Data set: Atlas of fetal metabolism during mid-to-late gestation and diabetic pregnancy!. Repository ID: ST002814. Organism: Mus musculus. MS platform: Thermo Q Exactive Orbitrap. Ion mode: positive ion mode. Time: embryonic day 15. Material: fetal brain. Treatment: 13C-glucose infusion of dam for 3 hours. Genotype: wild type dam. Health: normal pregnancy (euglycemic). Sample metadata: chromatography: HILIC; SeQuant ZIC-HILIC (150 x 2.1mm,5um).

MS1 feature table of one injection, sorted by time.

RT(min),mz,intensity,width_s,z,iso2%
9.35,186.015,1.8e4,16,-,-
9.35,243.136,1.8e4,44,-,-
9.35,668.045,1.7e4,13,-,-
9.35,681.066,1.4e4,28,-,-
9.40,226.055,1.1e5,28,-,-
9.40,589.103,1.0e5,19,-,-
9.40,212.131,9.6e4,35,-,-
9.40,589.041,6.9e4,16,-,-
9.40,427.093,5.0e4,19,-,-
9.40,160.096,3.7e4,341,-,-
9.40,184.102,3.3e4,32,-,-
9.40,595.061,2.9e4,13,-,-
9.40,337.170,2.7e4,15,-,-
9.40,591.048,2.7e4,13,-,-
9.40,428.077,2.7e4,16,-,-
9.40,567.059,2.0e4,13,-,-
9.40,596.184,2.0e4,73,-,-
9.40,145.133,1.7e4,19,-,-
9.40,593.055,1.4e4,13,-,-
9.45,366.095,2.7e4,19,-,-
9.45,309.164,1.8e4,28,-,-
9.45,152.127,1.5e4,60,-,-
9.51,205.154,1.6e5,22,1,-
9.51,212.105,1.6e5,137,-,-
9.51,212.013,1.5e5,67,-,-
9.51,212.074,7.2e4,38,-,-
9.51,260.052,7.2e4,22,-,-
9.51,318.176,3.8e4,19,-,-
9.51,649.019,3.7e4,25,-,-
9.51,214.970,2.6e4,54,-,-
9.51,596.309,2.1e4,48,-,-
9.51,993.301,2.0e4,55,-,-
9.51,681.210,1.8e4,35,-,-
9.51,408.017,1.5e4,15,-,-
9.51,284.293,1.0e4,25,-,-
9.56,621.442,2.1e5,51,-,-
9.56,212.086,1.8e5,155,-,-
9.56,212.125,1.5e5,22,-,-
9.56,627.946,1.2e5,28,1,18
9.56,212.178,9.5e4,16,-,-
9.56,348.069,8.2e4,25,-,-
9.56,180.044,6.8e4,38,-,-
9.56,228.195,6.4e4,596,-,-
9.56,621.817,6.1e4,38,-,-
9.56,327.595,5.6e4,19,-,-
9.56,383.216,5.2e4,134,-,-
9.56,97.991,5.2e4,89,-,-
9.56,605.977,4.4e4,25,-,-
9.56,912.000,3.7e4,16,-,-
9.56,589.007,3.6e4,19,-,-
9.56,538.081,3.2e4,19,-,-
9.56,426.989,2.8e4,35,-,-
9.56,596.059,2.7e4,35,-,-
9.56,425.044,2.6e4,22,-,-
9.56,828.587,2.5e4,58,-,-
9.56,190.049,2.4e4,537,-,-
9.56,545.948,2.3e4,19,-,-
9.56,97.028,1.9e4,25,-,-
9.56,993.703,1.8e4,58,-,-
9.56,871.056,1.8e4,13,-,-
9.56,198.112,1.4e4,103,-,-
9.56,226.106,1.4e4,124,-,-
9.56,201.112,1.3e4,243,-,-
9.56,225.122,1.3e4,19,-,-
9.56,284.195,9.9e3,19,-,-
9.61,710.075,2.1e5,51,-,-
9.61,139.017,2.0e5,38,-,-
9.61,709.788,1.8e5,51,1,-
9.61,621.567,1.6e5,35,-,-
9.61,621.191,1.6e5,48,2,-
9.61,546.996,1.4e5,22,1,18
9.61,178.053,1.3e5,19,-,-
9.61,256.164,1.2e5,590,1,-
9.61,136.061,1.2e5,79,-,-
9.61,621.065,9.4e4,32,1,-
9.61,243.025,9.1e4,25,1,-
9.61,179.057,8.7e4,16,-,-
9.61,513.017,7.1e4,22,-,-
9.61,586.974,6.5e4,26,-,-
9.61,313.174,5.7e4,134,-,-
9.61,750.066,4.5e4,26,-,-
9.61,180.060,4.3e4,13,-,-
9.61,257.148,4.2e4,127,-,-
9.61,135.048,3.0e4,19,-,-
9.61,993.502,2.5e4,48,-,-
9.61,567.967,2.3e4,28,-,-
9.61,152.056,2.1e4,16,-,-
9.61,427.050,2.1e4,16,-,-
9.61,417.159,2.0e4,19,-,-
9.61,365.205,1.9e4,206,-,-
9.61,426.047,1.8e4,22,-,-
9.61,595.933,1.6e4,32,-,-
9.61,590.027,1.6e4,13,-,-
9.61,157.028,1.5e4,16,-,-
9.61,136.056,1.5e4,16,-,-
9.61,394.187,1.5e4,96,-,-
9.61,643.923,1.4e4,19,-,-
9.61,290.071,1.3e4,19,-,-
9.61,182.023,1.2e4,26,-,-
9.61,126.999,1.2e4,13,-,-
9.61,189.148,1.2e4,61,-,-
9.61,151.086,1.0e4,38,-,-
9.61,439.209,1.0e4,19,-,-
9.66,212.061,2.1e5,83,-,-
9.66,261.036,2.0e5,22,1,14
9.66,319.112,1.3e5,19,-,-
9.66,225.015,7.5e4,16,-,-
9.66,709.645,7.3e4,51,1,-
9.66,284.082,6.7e4,19,-,-
9.66,252.143,6.0e4,637,-,-
9.66,281.072,5.5e4,16,-,-
9.66,710.504,5.3e4,58,-,-
9.66,827.919,4.2e4,55,-,-
9.66,768.030,3.0e4,16,-,-
9.66,143.081,2.3e4,366,-,-
9.66,226.018,2.2e4,16,-,-
9.66,282.076,1.9e4,13,-,-
9.66,567.928,1.8e4,22,-,-
9.66,576.012,1.7e4,22,-,-
9.66,160.133,1.5e4,71,-,-
9.66,590.985,1.3e4,16,-,-
9.66,224.127,1.2e4,48,-,-
9.66,277.198,1.1e4,287,-,-
9.66,118.072,9.9e3,313,-,-
9.66,78.881,9.7e3,13,-,-
9.72,710.218,1.5e5,55,-,-
9.72,710.361,1.1e5,38,-,-
9.72,212.064,1.1e5,32,-,-
9.72,744.079,8.5e4,20,1,-
9.72,551.950,5.7e4,32,1,-
9.72,283.017,4.4e4,19,-,-
9.72,462.192,3.9e4,16,-,-
9.72,484.274,3.3e4,19,-,-
9.72,372.543,3.2e4,20,-,-
9.72,145.097,2.5e4,48,-,-
9.72,249.045,1.8e4,13,-,-
9.72,772.038,1.6e4,22,-,-
9.72,410.182,1.0e4,19,-,-
9.72,76.040,9.9e3,29,-,-
9.77,277.102,1.4e5,16,1,-
9.77,290.144,8.9e4,23,-,-
9.77,221.148,5.4e4,36,-,-
9.77,621.942,4.3e4,38,-,-
9.77,262.138,3.5e4,26,-,-
9.77,409.066,3.1e4,16,-,-
9.77,423.181,2.3e4,92,-,-
9.77,827.751,2.3e4,62,-,-
9.77,320.107,2.1e4,19,-,-
9.77,649.928,2.0e4,32,-,-
9.77,235.168,1.3e4,146,-,-
9.77,157.122,1.1e4,42,-,-
9.82,304.160,2.1e5,23,1,-
9.82,276.154,1.4e5,29,1,-
9.82,386.230,3.1e4,19,-,-
9.82,828.755,2.1e4,29,-,-
9.82,171.099,1.5e4,100,-,-
9.82,214.056,9.6e3,45,-,-
9.88,488.162,1.3e5,16,-,-
9.88,133.124,1.2e5,26,-,-
9.88,152.047,1.0e5,933,-,-
9.88,350.154,1.0e5,16,-,-
9.88,626.212,8.4e4,13,-,-
9.88,305.152,7.3e4,13,-,-
9.88,828.253,6.4e4,45,-,-
9.88,424.154,6.1e4,16,-,-
9.88,812.089,5.6e4,16,-,-
9.88,304.954,5.1e4,13,-,-
9.88,834.064,4.0e4,16,-,-
9.88,258.662,2.5e4,33,-,-
9.88,128.070,1.6e4,103,-,-
9.88,710.933,1.4e4,33,-,-
9.88,166.097,1.3e4,48,-,-
9.88,176.141,1.2e4,13,-,-
9.88,99.055,1.1e4,156,-,-
9.88,118.100,1.1e4,243,-,-
9.88,216.122,1.0e4,152,-,-
9.93,336.138,1.9e5,16,1,-
9.93,609.186,1.8e5,16,1,-
9.93,516.183,1.3e5,16,-,-
9.93,287.086,1.2e5,16,-,-
9.93,647.142,8.6e4,13,-,-
9.93,70.129,7.3e4,13,-,-
9.93,322.123,6.4e4,20,-,-
9.93,612.178,6.0e4,20,-,-
9.93,265.055,5.5e4,29,-,-
9.93,158.044,4.9e4,16,-,-
9.93,446.115,4.8e4,16,-,-
9.93,88.039,3.8e4,20,-,-
9.93,547.162,3.7e4,13,-,-
9.93,349.060,3.7e4,16,-,-
9.93,269.075,2.8e4,13,-,-
9.93,447.037,2.4e4,13,-,-
9.93,394.144,2.2e4,13,-,-
9.93,76.273,2.1e4,13,-,-
9.93,460.166,1.9e4,13,-,-
9.93,206.054,1.9e4,36,-,-
9.93,468.241,1.4e4,122,-,-
9.93,139.050,1.3e4,521,-,-
9.93,238.179,1.3e4,79,-,-
9.93,218.138,1.2e4,321,-,-
9.93,206.102,1.0e4,82,-,-
9.99,366.149,1.4e5,20,1,-
9.99,192.050,9.5e4,16,-,-
9.99,290.097,8.1e4,23,-,-
9.99,187.000,5.4e4,23,-,-
9.99,340.079,3.9e4,17,-,-
9.99,426.005,3.1e4,13,-,-
9.99,342.200,3.0e4,125,-,-
9.99,246.132,2.5e4,206,-,-
9.99,204.026,2.2e4,23,-,-
9.99,190.010,1.9e4,23,-,-
9.99,243.136,1.7e4,16,-,-
9.99,332.184,1.4e4,356,-,-
9.99,229.198,1.1e4,45,-,-
9.99,217.179,1.1e4,48,-,-
10.04,554.139,3.4e4,20,-,-
10.04,214.010,3.4e4,13,-,-
10.04,231.036,3.4e4,17,-,-
10.04,395.085,2.4e4,17,-,-
10.04,279.100,8.8e3,126,-,-
10.10,238.037,1.2e5,16,-,-
10.10,147.112,6.9e4,19,-,-
10.10,828.086,6.0e4,48,3,-
10.10,291.081,5.6e4,19,-,-
10.10,74.097,3.6e4,36,-,-
10.15,309.164,2.0e5,23,1,-
10.15,669.076,1.2e5,19,1,51
10.15,194.117,1.2e5,446,-,-
10.15,250.050,1.2e5,26,-,-
10.15,399.143,6.5e4,26,-,-
10.15,382.199,6.2e4,33,-,-
10.15,651.110,5.4e4,23,1,-
10.15,212.015,5.3e4,63,-,-
10.15,930.221,5.1e4,13,2,-
10.15,824.243,4.9e4,16,-,-
10.15,146.165,4.4e4,19,-,-
10.15,308.587,4.1e4,13,-,-
10.15,919.732,3.8e4,13,2,-
10.15,235.116,3.7e4,594,-,-
10.15,484.114,2.8e4,16,-,-
10.15,70.570,2.6e4,20,-,-
10.15,153.287,2.4e4,16,-,-
10.15,754.175,2.2e4,16,-,-
10.15,284.052,2.1e4,26,-,-
10.15,439.209,1.7e4,20,-,-
10.15,877.640,1.6e4,13,-,-
10.15,968.719,1.5e4,13,-,-
10.15,632.130,1.4e4,13,-,-
10.15,113.071,1.2e4,37,-,-
10.15,154.086,1.0e4,91,-,-
10.20,355.017,1.7e5,20,1,-
10.20,537.096,1.1e5,16,2,-
10.20,590.086,9.0e4,16,1,-
10.20,277.102,8.8e4,16,-,-
10.20,372.044,6.9e4,16,-,-
10.20,746.094,6.2e4,20,1,-
10.20,212.139,2.7e4,50,-,-
10.20,212.121,1.8e4,111,-,-
10.20,979.208,1.7e4,13,-,-
10.20,571.564,1.5e4,13,-,-
10.20,171.087,1.4e4,60,-,-
10.20,274.175,1.3e4,16,-,-
10.20,114.055,1.3e4,130,-,-
10.20,185.117,1.2e4,147,-,-
10.20,158.096,1.1e4,172,-,-
10.20,240.170,1.1e4,142,-,-
10.20,180.086,1.0e4,130,-,-
10.20,330.201,9.5e3,86,-,-
10.26,104.078,8.9e4,16,-,-
10.26,188.115,8.4e4,13,-,-
10.26,612.124,7.5e4,16,-,-
10.26,375.222,4.1e4,16,-,-
10.26,657.120,3.6e4,23,-,-
10.26,556.135,2.7e4,13,-,-
10.26,612.980,2.3e4,20,-,-
10.26,376.999,2.0e4,20,-,-
10.26,218.149,1.9e4,36,-,-
10.26,95.060,1.2e4,213,-,-
10.31,104.094,1.2e5,13,1,-
10.31,273.146,1.2e5,23,1,-
10.31,733.105,6.4e4,17,-,-
10.31,301.151,6.3e4,20,-,-
10.31,245.076,5.0e4,20,-,-
10.31,204.147,4.4e4,20,-,-
10.31,206.151,3.5e4,20,-,-
10.31,104.093,3.1e4,40,-,-
10.31,300.190,2.7e4,23,-,-
10.31,749.077,1.5e4,20,-,-
10.37,104.118,1.8e5,17,-,-
10.37,711.123,1.8e5,17,1,-
10.37,104.135,1.5e5,14,-,-
10.37,249.070,6.5e4,17,-,-
10.37,104.100,2.5e4,27,-,-
10.37,285.068,2.1e4,17,-,-
10.37,203.226,1.5e4,17,-,-
10.37,302.052,1.4e4,14,-,-
10.43,248.075,1.2e5,21,-,-
10.43,142.938,8.4e4,17,-,-
10.43,137.983,3.6e4,14,-,-
10.43,203.181,2.3e4,27,-,-
10.43,148.096,2.1e4,64,-,-
10.43,176.961,2.0e4,21,-,-
10.43,244.022,1.4e4,14,-,-
10.49,104.096,1.4e5,21,1,-
10.49,104.103,1.0e5,17,-,-
10.49,164.920,1.7e4,17,-,-
10.49,529.983,1.5e4,68,-,-
10.49,148.113,9.2e3,14,-,-
10.49,196.117,8.5e3,494,-,-
10.55,104.136,8.6e4,27,-,-
10.55,626.900,1.4e4,34,-,-
10.55,397.163,9.1e3,34,-,-
10.55,106.050,8.7e3,50,-,-
10.55,93.065,7.5e3,72,-,-
10.60,212.059,1.3e5,14,-,-
10.60,506.941,6.4e4,24,1,-
10.60,104.103,5.9e4,14,-,-
10.60,212.009,5.6e4,34,-,-
10.60,466.011,4.9e4,24,-,-
10.60,505.010,4.1e4,24,-,-
10.60,117.102,3.7e4,31,-,-
10.60,563.947,3.3e4,20,-,-
10.60,507.016,2.3e4,24,-,-
10.60,569.951,2.1e4,27,-,-
10.60,541.980,2.1e4,20,-,-
10.60,264.052,1.9e4,37,-,-
10.60,604.917,1.6e4,24,-,-
10.60,528.922,1.5e4,20,-,-
10.60,447.039,1.0e4,17,-,-
10.60,116.107,7.7e3,54,-,-
10.66,547.969,1.8e5,24,1,15
10.66,506.956,1.2e5,31,1,8
10.66,523.969,1.1e5,24,1,10
10.66,265.110,5.4e4,41,-,-
10.66,564.996,4.7e4,24,1,-
10.66,524.953,2.8e4,24,-,-
10.66,506.013,2.4e4,24,-,-
10.66,561.966,1.6e4,20,-,-
10.66,152.056,1.3e4,20,-,-
10.66,990.912,1.3e4,14,-,-
10.66,310.007,1.1e4,14,-,-
10.66,252.044,1.0e4,51,-,-
10.71,213.070,1.1e5,20,-,-
10.71,297.055,1.0e5,23,-,-
10.71,193.034,6.0e4,20,-,-
10.71,256.029,5.3e4,23,-,-
10.71,298.059,5.1e4,23,-,-
10.71,214.074,4.7e4,17,1,-
10.71,299.062,4.6e4,23,-,-
10.71,296.096,4.4e4,20,-,-
10.71,606.082,4.3e4,17,1,-
10.71,195.040,3.4e4,20,-,-
10.71,147.028,3.4e4,17,-,-
10.71,224.075,3.3e4,20,-,-
10.71,409.048,2.7e4,17,-,-
10.71,194.037,2.7e4,17,-,-
10.71,407.041,2.5e4,13,-,-
10.71,698.967,2.4e4,13,1,-
10.71,300.065,2.3e4,20,-,-
10.71,528.938,2.2e4,30,-,-
10.71,258.036,2.1e4,20,-,-
10.71,297.099,2.0e4,17,-,-
10.71,257.032,1.9e4,20,-,-
10.71,612.102,1.5e4,13,-,-
10.71,256.041,1.4e4,13,-,-
10.71,226.082,1.3e4,17,-,-
10.71,225.079,1.3e4,17,-,-
10.71,238.091,1.2e4,17,-,-
10.71,175.023,1.2e4,17,-,-
10.71,251.040,1.2e4,44,-,-
10.71,235.003,1.1e4,13,-,-
10.71,313.033,1.0e4,26,-,-
10.71,363.138,1.0e4,17,-,-
10.71,204.086,7.9e3,37,-,-
10.71,92.071,7.5e3,110,-,-
10.71,231.143,7.2e3,47,-,-
10.71,118.050,7.2e3,24,-,-
10.77,218.025,1.5e5,20,-,-
10.77,230.989,1.3e5,23,-,-
10.77,264.070,8.2e4,20,-,-
10.77,219.029,6.0e4,20,-,-
10.77,232.996,5.5e4,23,-,-
10.77,231.992,4.8e4,20,-,-
10.77,286.052,3.4e4,17,-,-
10.77,368.039,3.2e4,20,-,-
10.77,233.999,2.3e4,20,-,-
10.77,298.103,1.9e4,20,-,-
10.77,274.039,1.9e4,23,-,-
10.77,171.137,1.9e4,201,-,-
10.77,278.011,1.8e4,30,-,-
10.77,205.129,1.8e4,24,-,-
10.77,220.032,1.8e4,23,-,-
10.77,408.045,1.7e4,13,-,-
10.77,299.053,1.5e4,20,-,-
10.77,385.066,1.3e4,17,-,-
10.77,270.180,1.0e4,114,-,-
10.77,354.005,8.5e3,17,-,-
10.77,243.025,8.4e3,20,-,-
10.82,236.997,4.2e4,30,-,-
10.82,239.004,1.7e4,41,-,-
